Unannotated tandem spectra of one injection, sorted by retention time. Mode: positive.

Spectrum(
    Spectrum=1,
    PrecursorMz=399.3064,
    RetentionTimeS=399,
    peak_mz=np.array([83.0842, 113.0950, 129.0672, 139.0752, 148.0643, 235.1167, 286.9212, 287.0525, 296.2848, 355.9932, 381.3098, 395.9878, 397.2892, 397.3190, 399.3091]),
    height=np.array([5, 4, 4, 5, 4, 3, 6, 4, 4, 6, 3, 7, 4, 6, 100])
)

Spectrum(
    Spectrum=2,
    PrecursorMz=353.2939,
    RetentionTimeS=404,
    peak_mz=np.array([101.0428, 117.0713, 121.0643, 131.0808, 150.9728, 152.0995, 177.9701, 180.1058, 229.1995, 238.9185, 259.7222, 261.2230, 269.1052, 295.1319, 310.2183, 313.2653, 313.2943, 317.0201, 331.3019, 332.3073, 333.2980, 335.0319, 335.2747, 349.3205]),
    height=np.array([9, 10, 12, 16, 11, 14, 14, 17, 14, 9, 18, 9, 14, 14, 12, 18, 34, 10, 100, 13, 11, 12, 8, 18])
)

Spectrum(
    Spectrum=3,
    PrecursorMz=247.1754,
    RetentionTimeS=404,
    peak_mz=np.array([93.0596, 107.9711, 124.0880, 125.0907, 132.9502, 148.0875, 149.0919, 216.1473]),
    height=np.array([8, 8, 100, 14, 5, 11, 8, 13])
)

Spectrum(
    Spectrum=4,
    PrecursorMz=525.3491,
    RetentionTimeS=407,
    peak_mz=np.array([81.0335, 89.0569, 99.1180, 117.0870, 125.0943, 130.1083, 133.0810, 185.0799, 186.0978, 215.1408, 221.1361, 239.1465, 315.2879, 327.2043, 354.0821, 370.0326, 430.7220, 431.2516, 509.3975, 510.4142, 511.4083, 512.0408, 515.3602, 523.4092, 525.3500]),
    height=np.array([13, 20, 9, 11, 10, 10, 17, 9, 14, 10, 10, 16, 7, 20, 7, 12, 8, 8, 31, 11, 8, 8, 12, 7, 100])
)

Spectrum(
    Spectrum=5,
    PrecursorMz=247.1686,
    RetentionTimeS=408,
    peak_mz=np.array([123.1115, 124.0858, 125.0906, 148.0880, 165.1160, 167.9588, 207.1379, 247.1691]),
    height=np.array([11, 100, 13, 6, 7, 9, 6, 5])
)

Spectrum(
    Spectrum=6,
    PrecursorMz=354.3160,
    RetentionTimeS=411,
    peak_mz=np.array([75.0262, 77.0017, 81.0742, 82.0223, 90.9443, 91.0558, 95.0174, 99.0623, 104.0561, 111.1130, 113.0780, 131.0891, 155.1423, 170.0507, 172.1167, 277.1914, 282.2703, 298.0852, 311.1148, 313.2901, 317.1658, 330.2221, 330.2784, 331.3020, 340.2208, 349.3067, 354.3191]),
    height=np.array([17, 14, 22, 20, 26, 28, 44, 14, 21, 14, 23, 17, 22, 17, 16, 16, 25, 14, 17, 28, 12, 26, 14, 100, 13, 19, 34])
)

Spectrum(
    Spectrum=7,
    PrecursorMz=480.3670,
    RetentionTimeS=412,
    peak_mz=np.array([87.0403, 89.0575, 148.9374, 226.0598, 251.0408, 283.1831, 284.1774, 292.1855, 297.0799, 308.1259, 310.8708, 339.1586, 375.9644, 399.8017, 421.2273, 437.2060, 462.3648, 465.3731, 466.3771, 477.2423, 480.3705]),
    height=np.array([10, 10, 11, 9, 9, 15, 17, 6, 6, 8, 6, 7, 11, 5, 6, 7, 9, 42, 8, 6, 100])
)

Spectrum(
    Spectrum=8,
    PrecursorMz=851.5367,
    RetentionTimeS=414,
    peak_mz=np.array([179.0775, 203.1200, 212.0814, 241.1039, 258.1452, 280.1899, 291.0285, 293.1313, 319.9333, 333.9341, 446.7137, 460.2753, 527.4081, 584.2955, 747.4987, 748.4873, 794.3719, 805.5234, 810.5632, 813.7493, 829.5385, 839.5436, 847.5681, 848.6050, 849.7401, 851.5313]),
    height=np.array([11, 9, 10, 7, 8, 7, 7, 8, 10, 6, 11, 10, 7, 7, 7, 8, 11, 28, 7, 7, 7, 7, 13, 7, 6, 100])
)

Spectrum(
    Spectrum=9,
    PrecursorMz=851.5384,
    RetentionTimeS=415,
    peak_mz=np.array([87.0431, 119.0820, 227.1305, 256.9801, 429.2923, 436.1796, 480.8496, 571.6826, 643.4467, 709.1103, 723.6516, 725.0685, 747.4744, 763.0689, 804.4904, 806.8405, 808.5024, 834.5033, 838.0590, 847.5422, 847.5981, 848.5877, 851.5438]),
    height=np.array([9, 4, 6, 5, 5, 4, 6, 5, 5, 6, 4, 6, 4, 4, 5, 6, 5, 4, 5, 7, 12, 4, 100])
)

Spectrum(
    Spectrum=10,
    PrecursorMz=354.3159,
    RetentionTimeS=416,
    peak_mz=np.array([95.0137, 99.1191, 117.0705, 127.0902, 131.0903, 147.0886, 159.0606, 162.1038, 238.9507, 311.2711, 313.2880, 331.3023, 331.8174, 332.3045, 337.3152, 344.8672, 354.3201]),
    height=np.array([8, 10, 12, 13, 10, 17, 7, 9, 8, 12, 29, 100, 13, 25, 10, 9, 42])
)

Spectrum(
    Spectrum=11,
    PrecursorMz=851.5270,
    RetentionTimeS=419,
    peak_mz=np.array([190.9969, 227.1191, 253.1440, 309.9583, 346.9735, 369.1827, 389.2466, 403.2880, 457.2964, 462.1663, 517.8127, 519.1232, 520.2596, 524.8852, 550.8222, 626.4717, 633.3896, 679.0516, 682.6705, 759.5101, 805.5420, 806.5256, 808.5517, 812.7107, 814.1923, 844.5589, 848.5797, 849.5496, 851.5374]),
    height=np.array([8, 6, 7, 7, 7, 6, 6, 6, 7, 4, 8, 6, 6, 8, 5, 6, 4, 6, 6, 4, 12, 5, 6, 7, 6, 6, 18, 5, 100])
)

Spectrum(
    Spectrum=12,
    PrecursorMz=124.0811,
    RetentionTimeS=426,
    peak_mz=np.array([123.0900, 124.0363, 124.0876]),
    height=np.array([11, 16, 100])
)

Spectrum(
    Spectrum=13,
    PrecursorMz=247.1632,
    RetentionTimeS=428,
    peak_mz=np.array([124.0857, 125.0886, 165.1116, 201.1447, 235.8699]),
    height=np.array([100, 12, 6, 8, 7])
)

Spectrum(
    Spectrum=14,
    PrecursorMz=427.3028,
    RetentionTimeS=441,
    peak_mz=np.array([225.1341, 284.8187, 319.3027, 324.3305, 425.2825, 427.3033]),
    height=np.array([5, 4, 7, 4, 10, 100])
)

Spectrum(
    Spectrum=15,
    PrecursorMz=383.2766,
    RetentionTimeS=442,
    peak_mz=np.array([217.0850, 217.1660, 283.1641, 298.2630, 321.8108, 323.1718, 329.3002, 379.8261, 381.3381, 383.2767]),
    height=np.array([5, 10, 10, 4, 5, 7, 7, 5, 10, 100])
)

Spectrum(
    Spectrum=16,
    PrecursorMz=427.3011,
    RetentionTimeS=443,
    peak_mz=np.array([83.0477, 95.0844, 224.0650, 297.7633, 326.3277, 385.7313, 389.2902, 411.0997, 425.2906, 425.3338, 427.2996]),
    height=np.array([6, 9, 7, 6, 8, 5, 5, 6, 13, 4, 100])
)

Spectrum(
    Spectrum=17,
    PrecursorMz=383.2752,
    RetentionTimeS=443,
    peak_mz=np.array([128.0346, 143.0167, 184.8833, 189.1696, 219.1290, 241.1247, 281.1012, 292.9223, 341.8207, 353.6940, 360.3345, 381.1921, 381.3360, 383.2749]),
    height=np.array([7, 6, 5, 4, 4, 3, 3, 6, 5, 5, 4, 5, 6, 100])
)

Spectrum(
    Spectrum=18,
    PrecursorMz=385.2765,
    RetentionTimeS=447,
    peak_mz=np.array([86.0608, 87.0425, 145.0825, 184.8864, 207.2060, 267.7818, 380.6771, 383.2750]),
    height=np.array([6, 8, 5, 6, 6, 5, 6, 100])
)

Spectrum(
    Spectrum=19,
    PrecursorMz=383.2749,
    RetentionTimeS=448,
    peak_mz=np.array([156.0766, 241.1012, 326.7749, 347.3000, 383.2759]),
    height=np.array([7, 6, 11, 11, 100])
)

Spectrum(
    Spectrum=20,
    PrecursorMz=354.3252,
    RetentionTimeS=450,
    peak_mz=np.array([75.0261, 77.0052, 93.0382, 95.0162, 96.0850, 107.9666, 113.0793, 117.0737, 129.0766, 131.0868, 133.0879, 135.0839, 141.1140, 147.0840, 154.1669, 233.1903, 257.2223, 291.2090, 293.1746, 295.2835, 308.8947, 311.2692, 313.2931, 327.9185, 331.3016, 332.3036, 333.3026, 349.3091, 352.3147, 352.3484]),
    height=np.array([10, 10, 10, 13, 7, 9, 5, 14, 9, 6, 5, 7, 4, 6, 8, 4, 7, 6, 6, 5, 4, 5, 49, 6, 100, 18, 8, 14, 5, 7])
)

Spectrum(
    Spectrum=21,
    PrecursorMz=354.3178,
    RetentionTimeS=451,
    peak_mz=np.array([75.0267, 79.0227, 101.0622, 103.0597, 113.0320, 114.9645, 117.0699, 118.0727, 131.0885, 142.1247, 147.0814, 148.0868, 155.1074, 207.2053, 233.0889, 293.2846, 295.2587, 295.2942, 313.2876, 313.7482, 314.2998, 315.2768, 331.3040, 332.3036, 332.7449, 337.2032, 338.3463, 344.8297, 349.3143, 350.3078, 354.3194]),
    height=np.array([7, 16, 7, 8, 5, 7, 11, 7, 11, 6, 10, 5, 7, 7, 6, 5, 16, 5, 31, 7, 12, 6, 100, 9, 7, 5, 4, 5, 14, 12, 44])
)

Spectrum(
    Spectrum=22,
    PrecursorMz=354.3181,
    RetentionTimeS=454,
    peak_mz=np.array([75.0267, 77.0030, 89.0386, 95.0144, 97.0452, 99.0629, 103.0562, 113.0734, 117.0726, 118.0769, 125.1328, 129.0750, 131.0868, 132.0853, 139.0720, 147.0817, 153.0920, 165.0915, 174.0186, 177.1695, 179.1827, 206.1264, 289.2576, 313.2927, 315.3085, 329.2896, 331.3029, 331.3500, 331.8211, 332.3076, 332.8294, 338.3336, 349.3115, 350.3166, 352.1821, 354.3230]),
    height=np.array([14, 21, 4, 4, 4, 8, 8, 4, 5, 5, 3, 11, 23, 4, 4, 17, 7, 3, 5, 4, 3, 4, 3, 34, 4, 4, 100, 5, 6, 20, 4, 4, 4, 8, 5, 41])
)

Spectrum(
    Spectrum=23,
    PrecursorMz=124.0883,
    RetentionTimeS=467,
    peak_mz=np.array([83.0612, 124.0878]),
    height=np.array([11, 100])
)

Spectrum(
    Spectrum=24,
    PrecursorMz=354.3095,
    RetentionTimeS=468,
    peak_mz=np.array([75.0238, 77.0079, 85.1037, 95.0108, 97.0998, 99.0621, 104.0616, 111.0650, 118.0714, 127.0931, 129.0799, 131.0864, 132.0933, 142.0659, 143.0872, 144.0678, 205.1605, 245.2322, 257.2326, 261.2321, 271.2509, 289.2587, 295.2328, 310.3112, 313.2916, 314.2951, 315.2940, 320.2946, 327.2108, 327.6613, 331.3012, 331.6606, 332.3064, 333.2993, 349.3123, 350.3090]),
    height=np.array([5, 12, 8, 6, 6, 5, 7, 5, 4, 4, 11, 14, 5, 5, 10, 5, 10, 5, 7, 5, 5, 5, 4, 12, 33, 8, 5, 6, 7, 5, 100, 8, 38, 7, 12, 5])
)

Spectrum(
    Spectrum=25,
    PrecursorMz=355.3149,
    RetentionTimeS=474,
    peak_mz=np.array([75.0247, 76.0308, 77.0388, 79.0191, 87.0253, 89.0404, 93.0375, 99.0650, 101.0416, 103.0561, 107.0694, 111.0801, 117.0732, 131.0896, 153.0956, 181.1071, 195.1377, 228.2065, 295.1797, 308.2547, 308.8911, 310.3163, 313.2907, 314.3093, 315.2902, 323.7272, 330.8608, 330.9627, 331.3021, 332.3019, 333.2863, 342.4249, 349.3147, 350.3053, 353.2317, 353.2842]),
    height=np.array([16, 8, 5, 13, 8, 6, 9, 9, 8, 6, 8, 5, 13, 12, 8, 6, 7, 7, 5, 6, 6, 8, 23, 5, 5, 6, 8, 7, 100, 38, 6, 6, 15, 5, 5, 5])
)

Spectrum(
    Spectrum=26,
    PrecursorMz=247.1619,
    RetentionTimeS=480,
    peak_mz=np.array([124.0846, 162.9037, 165.1143, 190.1107, 202.1051, 203.1791, 206.1413, 247.1638]),
    height=np.array([100, 7, 6, 6, 10, 9, 6, 22])
)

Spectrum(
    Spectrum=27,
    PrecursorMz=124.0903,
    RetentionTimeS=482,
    peak_mz=np.array([101.5128]),
    height=np.array([100])
)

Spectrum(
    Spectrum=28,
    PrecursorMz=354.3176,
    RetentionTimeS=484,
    peak_mz=np.array([75.0261, 77.0042, 79.0200, 87.0185, 95.0163, 101.0410, 103.0527, 111.0419, 111.0635, 113.0232, 113.0749, 117.0754, 121.0684, 131.0877, 132.0907, 141.1079, 145.0957, 165.0856, 165.1671, 204.1108, 221.2308, 246.2282, 268.0546, 295.6970, 313.2911, 331.3011, 332.3060, 332.6542, 333.3091, 335.2946, 337.2046, 338.3515, 349.3005, 351.3113, 352.3279, 352.3651]),
    height=np.array([7, 12, 6, 12, 7, 14, 9, 10, 9, 5, 11, 22, 7, 22, 9, 8, 7, 8, 10, 9, 10, 6, 8, 5, 11, 100, 17, 8, 8, 6, 6, 7, 8, 6, 5, 7])
)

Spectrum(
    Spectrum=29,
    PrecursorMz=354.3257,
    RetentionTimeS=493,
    peak_mz=np.array([75.0259, 79.0210, 85.0448, 91.0559, 93.0399, 95.0161, 97.1023, 99.0630, 101.0429, 103.0569, 107.0523, 111.1121, 113.0222, 113.0776, 115.0569, 117.0712, 117.0927, 131.0884, 139.1047, 147.0826, 216.1640, 219.8629, 245.2287, 254.1790, 289.2660, 295.2936, 296.2895, 313.2899, 314.2971, 326.1654, 331.3003, 332.3052, 333.3049, 335.2957, 341.8400, 350.3062]),
    height=np.array([4, 7, 4, 4, 5, 9, 13, 14, 5, 4, 4, 5, 6, 4, 5, 16, 4, 10, 4, 8, 4, 4, 5, 5, 5, 4, 4, 38, 6, 4, 100, 10, 7, 4, 4, 12])
)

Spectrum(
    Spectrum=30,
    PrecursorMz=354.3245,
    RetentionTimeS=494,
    peak_mz=np.array([75.0257, 77.0042, 83.0816, 95.0202, 99.0648, 113.1349, 117.0744, 121.0650, 131.0875, 143.0895, 147.0816, 148.0620, 159.1221, 167.1083, 177.1373, 201.1629, 245.8885, 252.2726, 253.2901, 282.2739, 285.0130, 289.2553, 295.2812, 313.2969, 315.2751, 321.3285, 322.8186, 326.3329, 329.0178, 331.3018, 332.3112, 332.9442, 333.1560, 333.8270, 349.2868, 349.3111]),
    height=np.array([6, 14, 5, 7, 9, 5, 4, 5, 10, 5, 4, 4, 9, 5, 6, 4, 3, 4, 4, 5, 5, 6, 4, 14, 3, 5, 4, 5, 4, 100, 19, 3, 3, 4, 5, 4])
)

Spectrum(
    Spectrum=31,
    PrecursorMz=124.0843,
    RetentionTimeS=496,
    peak_mz=np.array([83.0598, 107.0594, 119.9498, 124.0873]),
    height=np.array([10, 3, 2, 100])
)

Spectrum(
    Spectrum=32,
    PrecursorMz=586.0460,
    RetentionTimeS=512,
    peak_mz=np.array([87.0435, 101.0572, 117.0940, 166.1270, 188.1428, 212.1649, 240.8803, 245.9319, 252.9204, 263.9486, 265.9425, 266.9261, 267.2312, 267.9361, 268.9890, 289.9423, 295.0785, 349.9644, 393.9684, 426.2746, 476.0163, 489.0768, 558.0165, 559.8713, 559.9498, 582.7746, 583.3350, 583.3747, 586.0493]),
    height=np.array([7, 5, 10, 8, 6, 7, 4, 4, 6, 5, 6, 7, 6, 6, 6, 6, 5, 5, 6, 7, 8, 4, 44, 5, 5, 9, 7, 16, 100])
)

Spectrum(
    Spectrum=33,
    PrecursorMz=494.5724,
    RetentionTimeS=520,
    peak_mz=np.array([157.1263, 251.1283, 270.3160, 282.8248, 283.1766, 311.2001, 322.8188, 349.8274, 350.2990, 379.1267, 467.8096, 480.3936, 491.2951, 494.5683]),
    height=np.array([6, 7, 5, 5, 6, 4, 8, 15, 5, 8, 5, 7, 8, 100])
)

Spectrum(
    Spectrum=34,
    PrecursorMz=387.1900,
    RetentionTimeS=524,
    peak_mz=np.array([81.0726, 109.1032, 155.0824, 155.1427, 160.0109, 209.0146, 225.0417, 231.1761, 283.2633, 312.0690, 385.2549, 385.2896]),
    height=np.array([42, 22, 28, 21, 17, 22, 25, 24, 26, 34, 100, 36])
)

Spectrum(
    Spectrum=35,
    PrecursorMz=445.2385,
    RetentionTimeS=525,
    peak_mz=np.array([83.0823, 91.0579, 127.0403, 137.0643, 225.0397, 227.0243, 327.2215, 349.2498, 356.3055, 359.0334, 361.0219, 399.1481, 399.2226, 400.2497, 426.3105, 429.0962, 443.2936, 443.3315, 445.2354]),
    height=np.array([7, 6, 12, 9, 6, 9, 7, 8, 8, 7, 6, 6, 8, 7, 11, 8, 19, 28, 100])
)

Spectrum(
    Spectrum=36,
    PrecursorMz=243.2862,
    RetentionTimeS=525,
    peak_mz=np.array([85.0996, 174.0974, 187.1483, 226.1817]),
    height=np.array([100, 20, 18, 27])
)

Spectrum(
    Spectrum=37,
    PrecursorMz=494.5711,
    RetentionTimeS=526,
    peak_mz=np.array([87.0424, 89.0592, 119.0841, 132.9785, 190.9027, 213.0659, 215.1653, 285.8160, 306.8413, 355.2625, 355.3340, 385.8192, 402.8283, 421.8407, 429.8377, 457.0601, 461.4458, 468.8321, 492.3173, 494.5639]),
    height=np.array([6, 7, 8, 6, 9, 7, 7, 5, 6, 5, 5, 6, 4, 6, 7, 6, 5, 6, 6, 100])
)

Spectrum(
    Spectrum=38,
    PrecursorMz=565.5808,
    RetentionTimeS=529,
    peak_mz=np.array([99.0755, 157.0955, 198.0967, 260.0408, 272.0188, 281.2930, 282.2768, 283.2870, 284.8188, 299.3083, 309.3294, 310.3112, 311.3093, 327.2968, 339.1680, 340.3331, 341.1715, 364.0665, 389.3285, 424.1639, 450.1647, 452.1214, 470.0381, 491.3384, 505.2810, 541.2322, 541.9791, 562.2884, 562.3262, 563.3576, 563.5782]),
    height=np.array([9, 9, 6, 7, 12, 14, 100, 10, 8, 13, 25, 80, 33, 10, 6, 7, 15, 6, 7, 5, 7, 5, 8, 7, 8, 9, 8, 5, 18, 17, 5])
)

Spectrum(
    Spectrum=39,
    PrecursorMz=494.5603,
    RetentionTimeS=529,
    peak_mz=np.array([117.0932, 133.0839, 157.1067, 200.1287, 239.0734, 242.2918, 243.2816, 255.2263, 283.1798, 294.0508, 420.1740, 466.7925, 494.5665]),
    height=np.array([5, 5, 8, 10, 6, 5, 4, 4, 8, 8, 5, 6, 100])
)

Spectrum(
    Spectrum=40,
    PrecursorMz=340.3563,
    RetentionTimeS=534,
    peak_mz=np.array([85.0853, 102.0902, 121.0614, 135.1166, 140.0652, 167.0881, 170.1030, 195.2086, 212.1831, 239.1762, 239.2333, 282.2535, 288.7665, 296.1970, 303.2943, 321.2814, 338.3392, 340.3594]),
    height=np.array([6, 7, 6, 9, 15, 10, 8, 7, 8, 8, 5, 9, 11, 6, 13, 14, 24, 100])
)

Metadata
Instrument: maXis
Study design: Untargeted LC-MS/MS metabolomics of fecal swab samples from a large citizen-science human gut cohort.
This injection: run type: blank
Title: AmericanGut3K dataset
